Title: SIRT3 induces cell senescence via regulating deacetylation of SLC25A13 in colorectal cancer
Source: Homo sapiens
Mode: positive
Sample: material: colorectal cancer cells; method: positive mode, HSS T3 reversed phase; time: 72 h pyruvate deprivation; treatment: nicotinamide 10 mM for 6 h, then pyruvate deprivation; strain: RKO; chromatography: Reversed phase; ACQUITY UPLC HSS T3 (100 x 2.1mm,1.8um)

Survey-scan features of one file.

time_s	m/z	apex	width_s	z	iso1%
130	163.059	4.7e5	47	-	-
130	125.096	4.5e5	38	-	-
130	143.106	4.4e5	5	-	-
130	235.997	4.1e5	14	-	-
130	115.964	3.8e5	11	-	-
130	166.086	3.6e5	49	-	-
130	205.028	3.5e5	10	-	-
130	237.027	3.3e5	7	-	-
130	299.108	3.2e5	12	-	-
130	267.118	7.3e5	19	-	-
130	139.050	5.9e5	8	-	-
130	759.133	5.5e5	5	-	-
130	149.998	4.1e5	10	-	-
130	353.952	3.9e5	16	-	-
130	129.091	3.8e5	32	-	-
130	103.058	3.8e5	46	-	-
130	156.101	3.7e5	46	-	-
131	81.070	4.8e6	3	-	-
131	135.030	2.5e6	8	-	-
131	110.035	1.2e6	8	-	-
131	304.101	5.7e5	6	-	-
131	126.091	4.1e5	14	-	-
131	125.071	3.9e5	8	-	-
132	301.106	4.4e6	9	1	13
132	627.183	4.4e6	7	1	25
132	96.008	1.1e6	9	-	-
132	498.072	8.5e5	6	-	-
132	627.139	6.0e5	4	-	-
132	150.066	5.3e5	9	-	-
132	113.030	5.3e5	9	-	-
132	106.050	4.0e5	21	-	-
132	454.153	3.8e5	4	-	-
132	105.037	3.3e5	9	-	-
133	395.140	5.0e6	7	1	20
133	476.090	4.0e6	8	1	16
133	244.092	3.9e6	9	1	10
133	459.138	1.7e6	9	1	17
133	365.111	8.9e5	9	-	-
133	166.072	4.1e5	9	-	-
133	152.042	4.1e5	3	-	-
133	362.116	4.0e5	5	-	-
134	317.101	1.4e6	13	-	-
134	114.031	6.9e5	15	-	-
134	215.015	6.7e5	14	-	-
134	123.080	3.9e5	41	-	-
134	210.059	3.2e5	18	-	-
134	227.199	3.2e5	21	-	-
135	111.044	1.1e6	387	-	-
135	112.076	7.6e5	87	-	-
135	113.031	6.2e5	6	-	-
135	96.841	3.9e5	6	-	-
135	217.961	3.6e5	8	-	-
135	211.205	3.6e5	63	-	-
135	157.085	3.5e5	41	-	-
136	172.039	2.5e6	22	-	-
136	97.028	2.4e6	33	-	-
136	87.026	1.8e6	12	-	-
136	151.057	1.5e6	12	-	-
136	392.128	5.6e5	7	-	-
136	217.129	5.3e5	7	-	-
136	445.118	3.9e5	24	-	-
136	172.976	3.8e5	17	-	-
136	474.092	3.0e6	6	1	19
136	95.024	5.7e5	11	-	-
136	308.107	5.1e5	12	-	-
136	277.102	3.9e5	18	-	-
136	105.000	3.7e5	9	-	-
136	134.031	3.6e5	12	-	-
136	257.955	3.0e5	6	-	-
137	79.022	3.4e6	15	-	-
137	96.008	1.5e6	7	-	-
137	108.044	1.4e6	33	-	-
137	140.070	6.9e5	9	-	-
137	229.961	6.8e5	8	-	-
137	158.117	6.3e5	10	-	-
137	295.058	3.2e5	5	-	-
138	189.086	1.8e6	7	-	-
138	115.075	6.5e5	97	-	-
138	97.040	5.6e5	80	-	-
138	182.080	3.2e5	11	-	-
138	312.115	3.0e5	12	-	-
139	211.068	1.7e6	7	-	-
139	671.057	9.9e5	6	-	-
139	153.065	3.2e5	20	-	-
139	149.960	3.1e5	11	-	-
140	290.133	4.6e6	18	1	15
140	97.028	3.0e6	7	1	8
140	632.123	1.8e6	10	1	29
140	649.075	1.6e6	6	1	23
140	269.073	6.0e5	9	-	-
140	160.096	4.6e5	24	-	-
140	362.997	4.5e5	10	-	-
140	654.104	3.6e5	8	-	-
141	102.091	3.1e6	81	-	-
141	124.039	2.2e6	12	-	-
141	115.050	1.7e6	383	-	-
141	247.091	1.2e6	8	-	-
141	128.042	8.5e5	87	-	-
141	423.958	5.1e5	8	-	-
141	348.138	4.1e5	8	-	-
